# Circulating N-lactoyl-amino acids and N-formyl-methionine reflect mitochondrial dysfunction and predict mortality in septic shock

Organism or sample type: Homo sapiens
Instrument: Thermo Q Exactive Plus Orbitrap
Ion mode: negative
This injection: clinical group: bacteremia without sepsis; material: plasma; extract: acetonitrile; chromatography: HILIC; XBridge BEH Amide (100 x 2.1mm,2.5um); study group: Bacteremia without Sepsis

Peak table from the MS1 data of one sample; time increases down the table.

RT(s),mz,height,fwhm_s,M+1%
310,153.017,6.2e5,13,-
310,115.040,6.1e5,14,-
310,364.136,5.0e5,12,-
310,112.017,4.5e5,14,-
310,269.088,4.2e5,12,-
310,171.066,4.2e5,6,-
310,107.035,4.1e5,10,-
310,567.318,4.1e5,5,-
310,183.061,2.7e5,10,-
310,91.004,2.6e5,14,-
310,329.109,2.4e5,8,-
310,277.087,2.4e5,13,-
310,369.110,2.2e5,15,-
310,201.038,2.2e5,13,-
310,121.033,2.2e5,10,-
310,107.042,1.8e5,13,-
310,99.028,1.5e5,13,-
310,388.071,1.4e5,6,-
310,207.051,1.4e5,16,-
310,382.183,1.3e5,5,-
310,91.059,1.2e5,10,-
310,339.141,1.2e5,5,-
310,113.989,1.1e5,6,-
310,356.099,1.0e5,5,-
310,164.072,8.5e4,9,-
311,76.040,7.2e5,12,-
311,99.009,7.1e5,12,-
311,97.030,6.5e5,12,-
311,225.061,6.1e5,13,-
311,102.046,5.6e5,12,-
311,156.027,5.2e5,13,-
311,231.082,5.1e5,12,-
311,77.016,4.5e5,13,-
311,99.045,4.5e5,12,-
311,370.156,4.5e5,12,-
311,310.098,4.5e5,3,-
311,120.057,4.0e5,12,-
311,559.209,3.7e5,15,-
311,271.067,3.6e5,13,-
311,110.045,3.2e5,10,-
311,412.039,3.1e5,5,-
311,92.038,3.1e5,6,-
311,152.056,2.9e5,12,-
311,169.070,2.6e5,12,-
311,346.181,2.6e5,5,-
311,316.116,2.6e5,5,-
311,86.052,2.4e5,12,-
311,153.059,2.3e5,12,-
311,377.146,2.3e5,8,-
311,81.035,2.3e5,12,-
311,120.045,2.2e5,12,-
311,151.059,2.0e5,9,-
311,327.100,2.0e5,16,-
311,552.192,1.7e5,15,-
311,387.122,1.6e5,5,-
311,413.116,1.5e5,12,-
311,76.028,1.5e5,10,-
311,320.110,1.4e5,7,-
311,130.041,1.3e5,12,-
311,113.993,1.3e5,8,-
311,210.071,1.2e5,8,-
311,116.026,1.2e5,16,-
311,141.031,1.2e5,9,-
311,235.020,1.1e5,12,-
311,315.084,1.0e5,8,-
311,313.105,9.7e4,9,-
311,193.035,9.7e4,22,-
312,425.141,8.7e5,5,-
312,431.161,7.8e5,5,-
312,160.098,6.2e5,6,-
312,368.049,6.2e5,5,-
312,171.041,5.4e5,5,-
312,127.001,3.9e5,13,-
312,261.059,3.4e5,13,-
312,340.161,3.1e5,5,-
312,282.084,2.8e5,5,-
312,181.029,2.5e5,3,-
312,547.169,2.4e5,14,-
312,335.129,2.0e5,8,-
312,173.987,1.7e5,7,-
312,205.052,1.7e5,10,-
312,204.051,1.5e5,10,-
312,114.992,1.2e5,10,-
312,110.025,1.2e5,17,-
312,171.027,1.0e5,12,-
313,253.056,8.8e5,13,-
313,378.151,7.6e5,15,-
313,215.067,7.3e5,5,-
313,259.076,6.2e5,14,-
313,303.114,5.0e5,5,-
313,162.041,4.6e5,13,-
313,305.023,2.7e5,16,-
313,353.120,2.3e5,15,-
313,371.126,1.9e5,16,-
313,133.014,1.8e5,23,-
313,118.051,1.3e5,7,-
313,226.083,1.3e5,7,-
315,117.032,5.7e5,8,-
315,134.978,3.5e5,8,-
315,452.119,3.2e5,4,-
315,135.040,2.0e5,6,-
315,193.072,1.9e5,9,-
315,215.010,1.6e5,239,-
315,246.981,1.4e5,14,-
315,195.051,1.2e5,21,-
315,116.973,1.2e5,5,-
316,271.006,5.6e5,4,-
316,353.105,4.9e5,5,-
316,203.104,3.7e5,7,-
316,275.054,3.2e5,5,-
316,319.067,2.6e5,5,-
316,176.056,2.5e5,20,-
316,125.018,2.2e5,5,-
316,159.041,1.6e5,5,-
316,217.108,1.3e5,4,-
316,134.047,6.9e4,26,-
317,155.002,9.0e5,77,-
317,245.043,8.4e5,5,-
317,124.015,8.1e5,5,-
317,278.124,6.6e5,5,-
317,96.021,6.3e5,6,-
317,145.014,5.4e5,5,-
317,189.003,4.8e5,7,-
317,183.029,4.7e5,6,-
317,284.145,4.4e5,5,-
317,256.094,4.4e5,5,-
317,365.072,4.0e5,5,-
317,737.052,3.6e5,5,-
317,411.127,3.1e5,8,-
317,372.042,2.5e5,5,-
317,287.088,1.7e5,4,-
317,88.988,1.5e5,5,-
317,158.082,1.4e5,6,-
317,81.009,1.2e5,5,-
317,156.012,9.5e4,12,-
317,114.934,9.3e4,6,-
317,94.005,4.5e4,14,-
318,547.041,7.9e5,5,-
318,454.093,5.4e5,5,-
318,200.986,4.5e5,5,-
318,278.981,3.4e5,5,-
318,285.002,2.3e5,5,-
318,187.098,1.9e5,7,-
318,225.088,1.9e5,5,-
318,134.895,1.7e5,5,-
318,181.001,1.4e5,8,-
318,199.007,1.3e5,6,-
318,112.999,1.2e5,7,-
318,97.005,1.2e5,5,-
318,84.951,8.3e4,7,-
318,123.008,7.5e4,5,-
318,230.103,7.4e4,5,-
318,283.030,6.5e4,5,-
319,209.067,8.6e5,5,-
319,243.124,1.8e5,5,-
319,213.024,6.6e4,5,-
319,87.020,6.5e4,12,-
319,123.902,6.2e4,5,-
319,84.029,5.9e4,7,-
319,281.248,3.2e4,5,-
320,322.083,6.7e5,7,-
320,529.250,4.6e5,5,-
320,171.041,3.6e5,5,-
320,529.167,2.3e5,5,-
320,180.087,1.5e5,7,-
320,415.184,1.2e5,5,-
322,379.146,8.2e5,4,-
322,372.130,4.6e5,4,-
322,157.062,4.6e5,5,-
322,366.109,4.0e5,4,-
322,365.139,2.8e5,5,-
322,264.998,2.1e5,5,-
322,330.113,1.4e5,5,-
322,302.954,8.8e4,7,-
322,220.887,8.7e4,6,-
322,126.031,4.4e4,11,-
322,137.024,3.7e4,6,-
323,88.041,3.6e5,6,-
323,84.009,1.9e5,5,-
323,124.040,6.6e4,10,-
324,119.017,8.3e5,4,-
324,181.072,4.7e5,6,-
324,247.023,3.2e5,5,-
324,416.142,2.8e5,5,-
324,441.051,1.3e5,6,-
324,102.064,6.8e4,16,-
324,375.010,5.3e4,5,-
324,254.891,4.9e4,7,-
324,141.011,4.4e4,7,-
325,337.054,8.3e5,5,-
325,343.074,6.5e5,6,-
325,200.033,6.1e5,5,-
325,190.011,3.9e5,8,-
325,187.001,2.8e5,14,-
325,233.007,2.0e5,7,-
325,277.033,1.9e5,8,-
325,435.031,1.7e5,8,-
325,217.012,1.7e5,6,-
325,283.053,1.3e5,7,-
325,244.113,8.4e4,20,-
325,214.049,7.5e4,12,-
325,352.868,4.6e4,6,-
326,156.925,7.5e5,7,-
326,132.946,3.8e5,14,-
326,436.946,1.3e5,6,-
326,393.883,9.9e4,15,-
326,392.937,9.0e4,15,-
326,145.051,5.8e4,7,-
328,336.971,7.7e5,9,9
328,490.857,6.5e5,15,-
328,434.948,5.2e5,7,-
328,238.994,4.5e5,14,-
328,256.947,3.6e5,16,-
328,191.056,3.3e5,6,-
328,436.906,3.0e5,9,-
328,143.970,2.4e5,14,-
328,532.925,2.2e5,8,-
328,258.964,1.2e5,12,-
328,980.740,1.1e5,8,-
328,490.914,1.0e5,6,-
328,438.904,9.5e4,8,-
328,982.736,9.1e4,5,-
328,356.922,8.6e4,13,-
328,742.777,7.7e4,13,-
328,141.955,7.0e4,16,-
329,588.834,8.0e5,13,14
329,744.853,7.7e5,7,19
329,452.901,7.6e5,13,15
329,550.878,6.0e5,12,16
329,356.940,5.9e5,10,-
329,454.919,5.8e5,8,11
329,784.787,5.5e5,9,22
329,433.906,5.2e5,8,-
329,604.865,4.2e5,9,-
329,354.924,4.1e5,13,-
329,648.853,3.6e5,13,-
329,882.765,3.0e5,7,32
329,237.952,2.9e5,12,-
329,842.829,2.7e5,7,25
329,492.855,2.5e5,15,-
329,531.883,1.9e5,8,-
329,240.952,1.8e5,8,-
329,606.863,1.7e5,10,-
329,158.069,1.7e5,5,-
329,650.876,1.6e5,6,-
329,122.960,1.5e5,13,-
329,155.924,1.4e5,12,-
329,534.883,1.3e5,10,-
329,630.902,1.2e5,6,-
329,340.927,1.1e5,10,-
329,489.873,9.7e4,5,-
329,510.884,8.5e4,7,-
329,88.238,8.0e4,9,-
329,592.831,7.9e4,10,-
329,533.882,7.7e4,6,-
329,328.900,7.4e4,8,-
329,629.860,6.9e4,6,-
329,736.794,5.7e4,7,-
330,97.977,5.3e5,13,-
330,338.929,4.2e5,13,-
330,90.047,3.9e5,3,-
330,552.896,3.6e5,7,-
330,160.968,2.8e5,16,-
330,650.851,2.1e5,12,-
330,134.944,1.8e5,13,-
330,435.904,1.8e5,9,-
330,293.919,1.3e5,14,-
330,690.808,1.3e5,8,-
330,171.006,1.1e5,14,-
330,412.908,1.1e5,12,-
330,391.896,1.1e5,12,-
330,113.001,9.5e4,8,-
331,228.028,7.3e5,6,-
331,187.109,2.6e5,9,-
331,144.973,1.9e5,15,-
331,285.086,1.6e5,6,-
331,159.973,1.5e5,16,-
332,514.995,8.9e5,3,-
332,414.008,8.4e5,5,-
332,440.948,8.1e5,5,-
332,678.912,5.9e5,5,-
332,289.003,5.4e5,6,-
332,511.985,5.0e5,3,-
332,147.017,5.0e5,6,-
332,191.007,4.8e5,6,-
332,157.012,4.6e5,12,-
332,316.031,4.5e5,5,-
332,175.012,4.4e5,6,-
332,92.048,4.0e5,6,-
332,577.925,3.7e5,6,-
332,217.051,3.2e5,5,-
332,718.847,3.0e5,5,-
332,424.917,2.8e5,6,-
332,260.064,2.7e5,5,-
332,169.002,2.6e5,6,-
332,484.938,2.4e5,3,-
332,437.938,2.4e5,5,-
332,609.961,2.4e5,3,-
332,222.061,2.3e5,6,-
332,190.024,2.2e5,3,-
332,170.043,2.1e5,6,-
332,620.870,2.0e5,6,-
332,442.946,2.0e5,5,-
332,339.961,1.8e5,6,-
332,776.888,1.7e5,5,-
332,344.969,1.7e5,5,-
332,680.912,1.6e5,5,-
332,388.978,1.4e5,5,-
332,675.901,1.4e5,5,-
332,367.966,1.4e5,5,-
332,582.914,1.4e5,6,-
332,172.001,1.3e5,13,-
332,720.845,1.3e5,5,-
332,636.901,1.0e5,5,-
332,258.945,9.5e4,13,-
332,715.837,7.0e4,5,-
332,491.860,6.9e4,15,-
333,156.925,8.3e5,7,-
333,157.055,6.0e5,7,-
333,170.033,3.5e5,9,-
333,538.924,3.5e5,6,-
333,326.939,3.3e5,6,-
333,205.090,3.2e5,5,-
333,244.994,3.0e5,6,-
333,365.135,1.9e5,3,-
333,222.048,1.5e5,6,-
333,522.893,1.5e5,5,-
333,274.124,1.3e5,12,-
333,219.038,1.3e5,6,-
333,288.984,1.3e5,5,-
333,187.997,9.7e4,5,-
333,314.931,8.9e4,13,-
333,579.925,8.4e4,5,-
335,130.062,7.5e5,3,-
335,271.114,7.0e5,8,-
335,263.094,6.3e5,5,-
335,277.134,5.0e5,8,-
335,394.878,3.0e5,16,-
335,329.035,2.1e5,5,-
335,213.039,2.0e5,7,-
335,229.085,1.5e5,10,-
335,171.037,1.2e5,3,-
335,168.018,1.2e5,3,-
335,97.965,8.1e4,17,-
336,311.098,4.9e5,5,-
336,168.078,3.4e5,10,-
336,371.119,3.1e5,5,-
336,157.015,2.6e5,16,-
336,221.031,2.5e5,5,-
336,196.926,2.1e5,9,-
336,214.955,2.0e5,15,-
336,268.104,1.9e5,8,-
336,266.055,1.7e5,6,-
336,238.093,1.6e5,10,-
336,201.088,1.2e5,5,-
336,197.093,1.1e5,6,-
336,644.800,8.2e4,15,-
336,590.812,6.2e4,7,-
337,350.869,2.1e5,9,-
337,211.075,2.0e5,9,-
337,265.075,1.6e5,16,-
337,267.090,1.5e5,10,-
337,215.015,9.9e4,15,-
337,448.846,9.5e4,19,-
337,120.017,9.1e4,7,-
337,254.891,8.8e4,6,-
337,271.070,8.8e4,6,-
337,154.062,8.3e4,6,-
337,492.837,6.1e4,19,-
337,87.020,5.9e4,7,-
337,352.868,5.2e4,6,-
337,450.845,5.1e4,7,-
337,127.015,4.5e4,6,-
338,94.981,5.5e5,4,-
338,129.019,4.3e5,9,-
338,252.892,4.3e5,8,-
338,155.046,3.1e5,7,-
338,150.023,1.7e5,7,-
338,394.859,1.5e5,12,-
338,296.882,1.4e5,9,-
338,211.028,1.3e5,6,-
338,177.040,1.1e5,6,-
338,72.970,9.9e4,9,-
338,286.060,9.6e4,5,-
338,227.104,9.0e4,6,-
338,109.041,8.8e4,8,-
338,192.957,7.1e4,7,-
338,156.012,6.3e4,6,-
338,546.823,6.2e4,5,-
338,106.041,5.8e4,7,-
338,143.107,5.7e4,8,-
338,150.056,5.5e4,7,-
338,132.020,5.2e4,6,-
338,110.036,4.5e4,5,-
339,318.096,8.8e5,5,-
339,327.152,5.9e5,5,-
339,131.035,5.8e5,5,-
339,203.104,5.6e5,5,-
339,212.160,3.9e5,5,-
339,116.960,3.7e5,8,-
